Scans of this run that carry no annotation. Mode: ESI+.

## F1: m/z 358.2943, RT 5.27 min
358.2932,100.0
356.2841,22.6
356.2544,17.8
343.2091,18.3
339.2971,14.9
337.9237,11.1
324.1673,22.6
313.2136,15.9
300.2163,17.3
299.2687,16.3
299.2136,18.3
294.2902,23.1
249.1526,14.4
249.1306,18.3
246.1614,15.9
241.2183,15.9
220.9283,14.4
194.0174,14.9
185.1364,17.3
169.1589,15.9
161.1333,21.2
108.0544,24.5

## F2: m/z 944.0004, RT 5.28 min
943.9914,100.0
941.5194,58.0
932.7397,35.0
916.3277,40.0
881.0085,60.0
850.8934,45.0
824.9226,39.0
760.0327,33.0
728.3051,35.0
713.5134,69.0
673.3090,38.0
665.2047,32.0
591.3482,32.0
583.8412,32.0
581.0841,32.0
579.3103,45.0
539.2935,33.0
438.1806,42.0
422.1279,34.0
363.1508,35.0
351.2122,31.0
345.1624,32.0
333.2132,34.0
301.1896,34.0
295.1410,37.0
286.3381,49.0
273.0579,47.0
142.9393,35.0

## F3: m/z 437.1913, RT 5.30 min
437.1931,100.0
435.2815,25.1
435.2423,9.8
435.1861,12.0
418.2684,11.4
412.1082,7.4
397.2666,11.0
396.8621,12.3
394.7516,10.1
371.1824,6.8
368.8814,17.2
367.1785,13.5
365.7840,8.0
338.1616,9.5
327.2155,13.2
313.7986,10.7
277.2242,9.8
229.8743,16.3
214.8879,4.3
209.7692,3.1
209.2391,6.4
193.9703,17.8
172.0914,12.3
139.0823,5.2
128.0122,8.6

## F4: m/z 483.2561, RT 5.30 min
483.2581,100.0
481.2739,16.8
481.1825,21.2
478.8278,12.0
463.2646,26.9
449.2738,19.2
441.3151,19.2
379.1855,21.6
373.2367,15.4
363.2153,16.3
312.8298,13.5
267.1147,19.7
266.8188,18.8
255.1574,13.5
249.1495,26.9
241.1194,22.1
233.1874,17.8
229.1778,20.7
206.8363,2.9

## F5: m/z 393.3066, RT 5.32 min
393.3100,100.0
391.2760,3.7
391.2349,6.2
390.8020,4.5
388.7089,4.5
376.2540,4.1
375.4090,4.2
355.1100,4.2
348.9002,3.7
336.3092,4.2
333.6680,5.6
325.3334,3.8
311.1814,3.8
307.1220,4.4
290.2444,24.0
269.2794,4.1
268.2640,7.9
268.1603,3.9
264.9628,5.0
257.9280,4.0
257.2995,4.7
207.1058,4.0
166.0568,4.1
152.9385,5.1
126.0492,8.1
111.0642,4.1
109.1019,4.0
95.0928,5.8

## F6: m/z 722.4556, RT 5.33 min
719.3958,9.6
716.4521,5.7
705.3929,5.5
693.9217,6.9
693.4341,6.5
688.8924,5.9
639.1677,5.9
600.3320,8.1
521.1329,8.1
499.1564,7.0
498.2808,8.2
453.1696,5.7
440.7804,5.5
439.2077,11.4
438.1957,28.7
437.3859,7.6
437.1951,100.0
369.3178,7.4
360.7885,6.2
335.3102,5.9
322.8611,7.2
313.2035,7.0
299.2003,5.5
268.2581,9.4
264.2376,5.4
226.9539,7.7
215.0750,6.7
165.1168,8.1

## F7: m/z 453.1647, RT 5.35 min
453.1690,100.0
451.2208,8.9
450.4185,14.9
450.2876,6.0
450.2411,12.9
435.2698,9.7
409.1043,11.1
402.0060,5.4
399.2174,12.6
358.9045,12.6
328.1071,13.7
307.1884,14.3
260.9029,2.9
254.1351,8.6
249.1530,15.4
244.7867,7.1
209.9541,10.6
184.1010,10.3
181.8798,8.0
174.0739,12.0
97.0025,14.0
75.0880,11.4

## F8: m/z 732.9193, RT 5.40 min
732.9215,100.0
730.4182,40.5
730.1589,18.6
729.9277,14.2
719.3730,16.6
699.2888,14.2
689.3978,15.8
688.4000,25.5
681.3580,17.0
666.0104,15.4
567.2679,15.4
474.0661,13.8
461.2232,13.8
437.1270,17.0
396.1049,17.4
360.2133,17.0
351.3048,24.7
327.8649,21.1
320.8573,15.4
303.1372,19.4
243.1323,16.6
201.1510,15.8
200.1755,17.0
199.0423,18.2
198.0691,19.0
187.0749,13.8
133.0877,19.8
123.0396,16.2

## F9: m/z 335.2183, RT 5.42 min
335.2172,100.0
333.2202,18.6
333.2023,12.7
332.2801,9.7
331.0912,1.7
325.9254,13.0
319.2124,11.9
317.2844,10.8
297.2372,11.9
297.1960,11.4
287.1941,16.3
281.7559,11.6
275.2034,11.9
257.1961,8.3
219.1303,13.9
184.8954,9.1

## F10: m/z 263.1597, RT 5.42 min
263.1567,100.0
261.1481,40.2
261.1178,47.9
243.2007,29.9
242.7570,4.3
240.1314,20.5
234.0848,49.6
227.1994,28.2
200.9676,16.2
162.1049,46.1
121.1002,34.2

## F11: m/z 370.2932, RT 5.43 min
370.2916,100.0
368.4456,17.2
368.2106,15.7
354.2989,16.1
353.1319,16.5
351.2643,19.2
351.1785,10.3
351.1263,13.8
333.2131,12.3
311.2207,19.5
306.2815,11.5
290.2106,12.3
269.2602,13.8
268.2611,27.6
239.1608,8.4
229.0662,12.3
217.0787,14.6
170.0842,16.1
128.0324,15.7

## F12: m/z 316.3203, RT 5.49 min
316.3216,100.0
314.7158,2.5
314.3452,9.5
314.1273,7.6
301.2862,6.5
301.2104,2.0
299.2410,5.3
298.3156,4.4
298.2744,6.4
298.1781,6.1
282.2766,6.9
261.2175,6.4
255.1414,5.0
245.1039,5.3
226.9804,6.7
221.1738,1.2
221.0791,3.7
208.9426,5.0
190.1967,7.5
145.9028,8.4
127.1152,5.8
106.0837,6.7
106.0465,1.9

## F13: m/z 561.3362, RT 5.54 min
561.3398,100.0
559.6380,31.2
559.3137,44.8
545.6299,27.9
545.2906,39.0
448.2869,26.6
445.2496,49.3
421.2408,27.3
417.7595,31.8
393.1791,26.0
392.8398,26.6
369.2100,27.3
346.2137,26.6
338.1089,29.2
337.1028,33.1
329.1636,28.6
322.1992,26.6
320.2084,27.9
319.1946,24.7
311.1339,61.7
308.0709,25.3
306.1247,28.6
283.1507,24.7
263.1640,29.2
209.1095,26.6
175.1492,27.9
173.0901,29.2
142.9345,26.6

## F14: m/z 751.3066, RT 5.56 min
749.6483,8.7
747.3885,8.7
736.6215,6.7
724.3943,10.1
722.1035,6.5
709.3988,6.9
638.0248,7.0
603.7981,7.2
575.2787,7.2
559.9818,8.0
510.0687,7.2
463.2301,7.6
439.1954,13.4
438.1978,24.8
437.2560,6.5
437.1933,100.0
433.4893,7.0
425.1920,7.0
392.8477,6.3
377.2461,6.3
338.1100,12.1
337.1019,17.5
335.2361,10.7
304.1326,7.2
303.1225,7.6
296.8564,8.9
197.2521,9.8
96.8671,6.7

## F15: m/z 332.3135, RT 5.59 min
332.3170,100.0
330.2987,96.7
330.2515,29.5
314.7899,42.6
314.3170,42.6
296.3080,35.3
292.1396,23.8
286.2740,19.7
284.2939,32.8
275.1898,15.6
242.2177,27.1
223.1615,31.2
213.1612,32.0
167.0608,27.9
164.1206,37.7
161.1307,35.3
146.8973,32.8
120.9535,36.9
106.8681,10.7

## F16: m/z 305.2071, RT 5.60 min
305.2104,100.0
303.2379,5.5
303.1902,22.1
283.2848,7.6
281.2117,10.1
276.9790,1.4
267.1938,13.1
265.1795,12.8
263.1568,12.5
249.1463,10.4
248.9422,12.8
248.1295,10.4
235.1336,8.4
233.1266,11.4
231.2009,8.2
227.2025,12.5
221.8790,1.6
220.0683,10.9
176.8153,5.7
175.7873,4.1
174.0552,7.9
170.8483,9.0
150.1086,10.4
126.0293,12.8

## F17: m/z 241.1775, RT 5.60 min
241.1785,100.0
239.1455,4.6
225.9203,8.1
224.1706,17.7
223.1717,21.9
213.9873,12.3
207.1743,18.8
207.1141,19.6
205.1978,14.6
203.1802,34.6
203.0610,22.3
189.1633,12.7
181.0805,16.1
179.1762,17.7
160.8681,16.5
151.1076,14.2
149.1324,13.1
139.1128,20.8
137.1269,18.1
135.1136,15.4
120.0904,16.9

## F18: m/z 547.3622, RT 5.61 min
547.3604,100.0
545.6489,17.8
545.3406,95.6
545.2166,21.0
531.2950,21.7
527.3570,21.7
487.3042,20.4
448.2619,20.4
445.2666,16.6
430.2716,17.2
429.2590,26.8
423.1222,16.6
411.2763,17.8
386.2289,17.2
375.2041,22.3
356.3258,19.1
345.1920,21.0
344.1389,30.6
319.0952,20.4
312.1402,22.3
311.2020,30.6
309.1654,18.5
307.1181,29.3
291.1064,34.4
273.1796,23.6
247.2493,32.5
233.1540,16.6
189.0894,29.9

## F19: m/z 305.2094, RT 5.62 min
305.2094,100.0
303.1929,9.7
289.2130,9.9
289.1640,10.5
287.2583,8.3
285.3018,6.9
285.2749,8.9
285.1875,7.3
267.2892,10.8
267.1979,8.7
266.8871,7.5
258.1547,7.5
256.2141,10.8
249.1495,6.9
248.9454,8.1
245.1477,6.7
237.1124,8.5
233.1875,7.9
220.8840,11.2
193.0898,9.9
169.0424,10.3
163.8174,10.1
161.0879,9.9
153.0737,10.8
144.9955,9.5
135.1137,8.1
112.9816,7.9
105.0794,8.3

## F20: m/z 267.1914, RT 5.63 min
267.1933,40.9
265.2157,53.8
265.1759,100.0
265.1432,15.9
251.2021,33.3
250.1905,31.8
249.1810,27.3
248.1892,7.6
247.2025,17.4
247.0585,24.2
233.2331,21.2
229.2170,22.7
226.1448,40.2
219.2071,19.7
209.1903,25.8
183.0059,25.0
175.1519,31.1
161.1334,28.0
151.1101,28.0
135.0883,18.9
133.1015,37.9
130.1627,22.7
123.0773,30.3
103.0531,34.1

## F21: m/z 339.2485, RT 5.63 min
339.2533,90.0
337.3680,10.6
337.2309,71.2
337.1523,11.2
337.1016,100.0
323.2220,19.4
323.1004,30.6
321.1964,25.3
305.1020,12.9
303.2276,11.8
301.2242,27.6
300.1647,21.2
299.1576,26.5
293.2158,16.5
293.1476,24.1
275.1306,24.7
273.1764,28.2
271.1537,29.4
267.2059,20.6
257.2026,30.0
229.1146,15.9
211.1032,21.2
209.0607,17.1
199.1464,22.4
158.9679,30.0
140.1453,24.1

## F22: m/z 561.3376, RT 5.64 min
561.3400,100.0
559.3476,19.5
558.6596,17.6
557.6393,21.9
544.2924,19.5
536.3074,21.9
495.2770,20.0
491.3030,17.1
462.2928,19.0
419.2256,17.1
402.2409,19.5
360.2023,17.1
351.6563,17.6
345.1995,19.0
335.1927,17.6
327.2493,24.4
318.0118,28.3
311.1201,40.5
269.1484,20.5
265.1310,18.5
247.1367,18.1
223.9060,18.1
191.1133,24.4
191.0514,20.0
150.0599,19.0
143.0893,19.5
141.0941,28.8
88.0377,24.4

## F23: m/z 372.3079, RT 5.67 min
372.3127,100.0
370.3509,3.4
367.1748,2.5
360.2212,2.8
356.3184,3.7
354.2701,3.4
353.3192,3.0
339.1140,2.8
331.1891,2.9
323.6981,3.7
314.2434,4.2
313.2346,8.0
313.1292,3.5
311.1811,3.2
311.1308,3.4
306.2120,3.2
305.2072,4.6
263.1610,3.6
258.2347,2.6
235.2893,2.6
230.1219,3.5
199.1295,2.9
135.0466,2.8
130.0810,3.2
123.1170,2.8
122.0219,3.3
113.0451,5.2
79.0310,3.5

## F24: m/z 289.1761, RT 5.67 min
289.1743,100.0
287.3191,25.5
287.1740,32.1
271.2390,36.5
271.1964,28.5
225.0357,3.6
157.0815,22.6
133.0993,29.9
123.0817,30.7

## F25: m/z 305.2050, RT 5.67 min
305.2081,100.0
303.3100,26.6
303.2180,10.3
303.1901,23.5
301.1759,7.7
287.2044,10.0
285.2987,29.5
284.2975,6.3
265.2120,9.7
255.2974,11.5
250.2535,13.5
249.2281,12.6
197.7921,4.0
171.8931,5.2
136.8567,4.6
132.9019,11.5

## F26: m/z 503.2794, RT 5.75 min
503.2829,100.0
501.6532,22.9
501.2748,20.7
488.2019,11.7
487.4106,16.8
477.9092,35.2
469.3244,31.3
463.5130,21.8
459.4128,19.6
437.2603,29.6
437.1396,16.2
412.1243,16.8
404.4872,19.6
403.2393,15.1
396.2080,28.5
374.2370,19.6
359.2245,20.1
345.1993,15.1
339.9866,17.3
331.1527,21.8
297.2441,12.9
294.2150,29.1
222.8791,27.4
217.8712,20.1
201.1285,21.8
199.1658,22.9
127.1085,19.6
105.0712,24.6

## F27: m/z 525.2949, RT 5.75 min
523.3470,43.6
523.3151,74.6
523.2851,78.2
523.1968,50.9
511.3462,70.9
510.6084,81.8
505.9373,74.6
505.3197,92.7
500.1387,70.9
494.2806,85.4
485.1284,54.5
483.3503,60.0
451.3305,20.0
390.2642,47.3
373.1136,29.1
357.1377,36.4
351.1748,61.8
329.1420,61.8
281.1583,47.3
263.1641,63.6
228.0101,23.6
223.0961,65.5
219.1038,43.6
218.2356,56.3
215.9014,85.4
168.9337,78.2
133.1176,92.7
125.0948,100.0

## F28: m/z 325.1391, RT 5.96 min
325.1420,100.0
323.3219,13.3
323.2097,31.3
304.2679,13.0
286.2874,7.4
283.1105,8.1
281.2883,8.7
279.1793,13.9
275.9794,13.0
271.0912,16.7
265.1761,6.8
259.1148,13.6
226.1715,12.1
219.0714,9.9
217.1989,12.1
208.8189,14.9
203.1460,13.3
197.1179,11.5
195.9238,14.6
194.1587,17.7
160.9691,9.9
151.1124,14.2
142.9403,15.8
139.1057,10.8
136.1079,8.7
123.0706,10.2
121.0980,12.7
117.0498,15.8

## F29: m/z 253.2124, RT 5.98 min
253.2153,100.0
251.1989,34.3
237.2197,49.5
237.1829,31.4
236.2214,37.1
235.1968,39.0
219.2114,41.9
218.2004,54.3
217.1916,38.1
198.1926,44.8
197.1544,35.2
191.1725,40.9
179.1443,41.9
177.1569,39.0
153.1255,37.1
149.0571,35.2
139.1598,36.2
137.1293,39.0
135.1160,65.7
135.0790,35.2
133.0993,38.1
125.1282,40.0
124.0441,30.5
119.0871,50.5
115.9371,46.7
109.1017,35.2

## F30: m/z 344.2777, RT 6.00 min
344.2752,100.0
342.3542,19.7
342.2768,25.6
342.2437,27.3
327.2491,25.6
327.0871,29.9
326.2999,38.5
326.2791,17.9
311.2406,22.2
305.3626,47.9
301.2482,35.0
297.1823,35.9
283.0738,24.8
279.1827,47.0
261.2176,21.4
261.1951,41.9
242.9928,19.7
240.2351,40.2
139.1222,41.9
106.0489,53.9
97.9593,36.7

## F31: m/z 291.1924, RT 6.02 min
291.1932,100.0
289.1528,14.4
286.1593,5.7
277.0947,10.2
275.1976,6.7
255.1000,6.8
251.2049,8.5
251.1418,8.3
233.0839,8.9
221.9469,7.8
218.1825,8.1
213.1494,5.5
210.1497,4.1
179.0399,5.2
166.8627,6.8
157.0463,5.0
151.0977,9.2
142.1811,6.1
139.1103,7.2
130.8401,7.9
116.1020,0.9
106.0752,11.1
100.0087,8.1

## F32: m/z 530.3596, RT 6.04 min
528.6255,33.1
527.3179,26.1
527.2767,26.1
517.2813,38.2
511.9176,30.6
507.1554,29.3
505.9549,35.0
505.6130,30.6
505.2743,100.0
498.7906,25.5
474.7639,27.4
473.3236,28.0
471.3311,26.1
463.1956,25.5
405.2558,28.0
371.2625,26.8
347.2804,28.7
323.1250,26.8
305.1761,25.5
277.2173,33.8
249.0707,36.3
239.0776,24.8
227.1933,26.1
220.8690,29.9
219.0919,26.1
183.1053,29.3
161.1079,28.0
135.1135,28.0

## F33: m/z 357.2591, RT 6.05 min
357.2593,100.0
355.3720,7.7
355.2571,10.4
355.2257,4.9
355.1507,39.6
354.9820,6.4
354.9070,14.7
352.2722,10.4
352.1340,7.1
339.3594,11.7
339.1211,13.5
338.3372,13.2
296.2841,12.0
288.9304,9.5
275.1271,8.6
263.2545,11.7
237.1306,7.7
233.2755,17.8
226.9685,8.0
214.9316,9.5
200.7984,15.6
184.0898,7.4
183.2024,13.5
148.8287,10.4
142.9369,13.2
120.1362,12.6
102.0553,15.0

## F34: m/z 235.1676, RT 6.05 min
218.2003,89.8
217.1960,81.6
215.9365,87.7
189.0429,69.4
179.1146,100.0
152.9432,67.3
114.8957,71.4

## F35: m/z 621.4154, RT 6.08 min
621.4121,100.0
619.4386,23.7
619.4083,24.9
619.3598,24.3
618.8903,22.5
618.3763,32.5
617.7775,24.3
617.6687,21.9
604.3464,30.2
602.3517,23.1
602.0001,24.9
587.3717,21.9
584.3368,31.4
578.6351,26.6
554.2932,23.7
535.1786,24.9
515.4683,33.7
357.1491,23.1
349.1749,24.3
345.1661,29.6
337.1961,24.3
307.1740,24.9
277.1745,21.3
249.1118,21.3
187.1105,22.5
175.0387,20.1
134.0838,37.3
113.9335,24.9

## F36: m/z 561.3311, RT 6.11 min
559.3795,38.3
559.3102,100.0
558.9792,47.7
548.8429,44.8
541.2829,44.8
512.7335,37.4
491.1441,37.4
467.1668,38.3
461.8221,37.4
441.2607,42.1
403.1914,37.4
399.1850,37.4
389.1996,41.1
345.2069,36.5
337.2070,36.5
304.1536,40.2
291.1506,37.4
287.1605,40.2
261.1463,45.8
260.1347,46.7
255.2160,44.8
245.1352,51.4
239.1240,50.5
237.0020,40.2
234.2250,37.4
233.0841,40.2
107.0862,36.5
80.0054,36.5

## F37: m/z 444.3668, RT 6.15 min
444.3680,100.0
442.3404,9.4
442.2692,10.2
441.9233,13.8
441.7504,8.4
441.3112,10.7
418.2688,8.1
402.3170,11.7
401.1680,11.7
399.1734,10.4
397.0091,8.1
383.2778,13.3
382.9233,8.6
382.2109,10.7
377.2079,8.4
371.9308,6.5
329.2327,6.8
329.0738,12.3
316.2610,12.3
305.1717,7.6
245.1478,6.8
230.1174,7.3
222.9240,6.8
167.9136,12.3
154.9783,11.0
136.0431,5.5
133.0649,11.0

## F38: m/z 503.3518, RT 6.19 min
501.2974,69.6
500.3970,66.1
499.9652,85.8
481.2828,60.7
472.2697,82.2
468.3462,98.2
468.2342,82.2
467.8510,69.6
444.2173,73.2
443.2446,57.2
443.2153,69.6
439.1477,73.2
438.2848,60.7
435.7717,66.1
381.1413,53.6
359.2283,64.3
305.2027,67.9
294.6898,78.6
287.1908,73.2
287.1503,71.4
273.0151,84.0
267.1570,62.5
256.1439,94.7
214.1183,73.2
200.1672,100.0
189.1551,71.4
173.0955,71.4
93.0715,94.7

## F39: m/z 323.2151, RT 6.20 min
323.2195,100.0
321.2415,55.9
321.2163,27.2
321.1712,32.3
321.1142,36.0
312.9248,18.4
305.2131,33.1
301.8842,17.7
285.2781,33.1
230.1429,42.7
214.1038,30.9
206.7591,24.3
179.1865,29.4
165.0936,33.1
109.8639,3.7
89.9396,4.4

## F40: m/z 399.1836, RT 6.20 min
399.1799,100.0
397.2388,8.6
391.2557,6.1
388.3165,7.2
376.3191,6.9
343.2791,6.6
341.2631,6.7
325.7854,6.9
323.1646,6.3
320.2813,15.1
319.2816,32.6
307.0344,7.6
306.7903,7.3
301.8738,6.1
296.3663,6.4
291.9288,6.7
288.1224,6.0
287.3088,6.7
283.2649,24.1
281.9398,6.6
278.9268,7.0
245.1850,6.9
213.2252,6.4
167.1792,6.6
151.0971,23.4
133.0910,8.1
97.1003,7.9
78.9054,6.6

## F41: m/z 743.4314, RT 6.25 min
741.9191,9.3
741.0845,7.9
740.9599,5.7
740.6457,7.6
740.4453,6.0
739.4708,6.2
711.3826,5.6
707.4068,7.0
706.4014,7.1
695.7039,6.5
655.2421,5.9
579.1901,7.0
489.2268,7.8
475.1587,5.7
446.2076,6.4
445.2065,21.4
444.2036,40.8
443.2068,100.0
411.2235,7.0
389.7688,7.9
365.1432,8.5
363.2519,9.9
270.1875,8.4
265.0983,5.7
245.1381,6.4
205.0083,6.0
142.9397,7.8
106.0486,5.7

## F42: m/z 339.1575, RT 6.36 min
339.1559,100.0
337.3235,3.6
337.2796,2.7
337.2344,7.9
337.1883,4.3
337.1152,5.3
324.3257,4.7
322.3311,4.9
321.1744,5.3
309.1475,5.6
299.1616,5.8
298.8036,5.6
278.0761,4.4
276.2338,5.1
271.8059,4.5
231.1613,4.4
229.9675,4.3
221.0937,3.5
217.9444,2.7
216.9406,6.9
203.1771,4.9
202.9505,4.9
155.1514,6.1
142.9357,9.8
116.9765,3.8

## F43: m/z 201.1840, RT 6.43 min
201.1843,100.0
199.0909,10.3
181.1528,11.1
160.0639,10.3
159.0959,5.4
158.0983,9.9
145.1233,20.7
136.1056,3.0
136.0569,2.5
131.1053,6.9
130.8379,1.5
125.8416,10.8
121.0980,10.3
118.0943,7.6
117.0907,22.9
103.0747,19.0
102.0634,10.1
95.0849,11.1
92.9697,10.3
91.0548,12.1
85.9493,10.6

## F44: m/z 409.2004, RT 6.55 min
409.2011,100.0
406.6957,5.5
406.2182,8.7
401.2234,5.3
371.1554,4.4
358.7376,14.9
358.2334,5.3
355.7361,8.2
344.2200,10.5
342.2105,5.5
341.2061,4.1
339.1541,4.4
323.2254,5.6
317.0292,5.6
308.2247,5.7
297.2395,4.9
285.1470,5.5
276.9391,4.1
236.2209,6.6
175.8611,6.3
171.1371,7.5
166.0898,7.8
165.0526,7.1
133.0831,6.9
88.0396,6.9

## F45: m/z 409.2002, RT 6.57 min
409.1998,100.0
407.3332,4.9
407.2684,4.9
407.2203,4.5
406.2060,11.5
373.3011,5.8
373.1896,4.9
371.1546,4.2
363.2371,7.4
358.7415,6.6
358.2322,6.6
341.2017,5.4
324.2596,4.1
295.1710,5.6
285.1543,8.6
276.1740,7.7
273.0013,4.8
261.2266,6.2
188.1050,5.4
182.0911,5.3
177.1114,6.2
151.0338,6.2
145.0982,5.3
142.9332,5.8
135.1179,5.3

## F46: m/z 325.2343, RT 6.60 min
325.2321,100.0
323.2585,28.1
322.9567,3.6
319.1480,7.6
318.1141,4.6
312.1291,16.6
307.7039,8.3
297.1819,10.9
286.9509,2.0
283.2576,13.6
282.2134,8.9
281.2151,17.2
277.2171,12.2
276.1941,15.2
267.2607,5.3
264.1332,15.6
260.1632,10.9
255.1761,20.2
248.1573,14.2
229.7562,9.6
205.7669,4.6
199.1292,12.6
194.9830,12.6
170.9807,11.3
156.9490,9.9
149.1273,8.3
135.0487,21.5
95.0906,17.6

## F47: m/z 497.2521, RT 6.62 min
497.2547,100.0
495.3430,5.5
494.7540,6.5
494.2789,7.0
471.4739,5.2
458.3085,8.1
453.7268,6.2
453.2309,6.4
446.7933,14.2
446.2805,14.8
435.1693,7.8
404.2309,5.5
403.2911,5.7
385.1812,6.7
379.1388,5.5
362.9382,9.0
362.7184,6.1
350.1945,5.8
343.2274,5.2
325.2358,6.0
293.1917,5.2
265.0984,6.1
253.2185,5.8
239.0900,5.4
226.9508,14.4
199.0957,6.1
195.1083,8.0
195.0722,6.0

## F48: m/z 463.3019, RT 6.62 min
463.3027,100.0
461.2916,2.8
460.2407,3.7
459.2847,3.8
437.0313,2.7
436.3700,2.8
431.2053,3.6
427.3617,2.5
425.2695,2.6
424.7694,5.0
424.2704,18.6
407.3381,3.0
405.2039,2.7
396.1842,2.5
385.3218,3.9
377.1897,8.2
360.1529,4.1
353.8915,2.9
337.1765,3.9
316.7138,2.6
257.0907,4.1
215.0833,2.6
199.0971,7.1
188.0726,3.7
156.0785,6.3
127.0389,2.5
113.1000,3.8
111.0394,3.2

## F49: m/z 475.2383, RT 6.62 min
473.3480,100.0
472.7497,46.3
469.2941,61.1
451.9479,40.7
441.7665,40.7
440.1866,33.3
432.7893,36.1
425.2782,33.3
424.7651,37.0
424.2721,73.1
423.3513,40.7
410.2596,36.1
407.1332,40.7
397.1910,31.5
377.2886,33.3
343.2196,44.4
339.1540,36.1
337.2324,31.5
337.2032,37.9
313.3191,34.2
270.9864,32.4
254.2139,33.3
237.1582,45.3
194.2253,36.1
171.1110,39.8
150.1037,32.4
112.0442,41.6
107.0862,38.9

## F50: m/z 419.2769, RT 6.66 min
419.2777,100.0
417.3522,6.5
417.3237,10.8
417.2099,8.4
416.2754,8.6
380.2318,5.9
373.2397,11.0
371.1125,7.1
369.2706,12.7
354.2841,8.4
353.1649,6.5
344.0902,6.7
341.1834,6.9
339.1168,6.9
333.1617,8.8
316.7240,6.9
315.1992,7.3
311.1768,6.7
310.2260,8.0
307.0686,9.8
303.7018,10.0
301.2097,7.1
295.2395,8.6
289.9151,6.5
287.8685,8.8
271.0580,6.9
259.1656,9.8
235.1270,9.2

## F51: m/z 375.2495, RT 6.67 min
375.2483,100.0
373.2697,17.6
373.2183,19.6
372.3482,12.7
340.1915,6.9
331.1883,18.0
319.3434,3.3
319.2296,10.6
319.1976,15.1
317.2200,15.1
315.1850,13.1
308.2171,6.9
307.2312,18.0
298.1638,11.4
283.0464,16.3
254.1374,13.1
253.1484,16.3
223.2027,18.0
222.8876,2.0
209.1926,14.7
207.1881,15.9
139.9000,2.0
132.9818,15.5

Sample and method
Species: Homo sapiens
Acquired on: maXis
Preparation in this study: Skin swabs extracted in 50% ethanol, analysed by LC-MS/MS on a Bruker maXis qTOF.
Time: day 9
Material: facial skin swab
Project: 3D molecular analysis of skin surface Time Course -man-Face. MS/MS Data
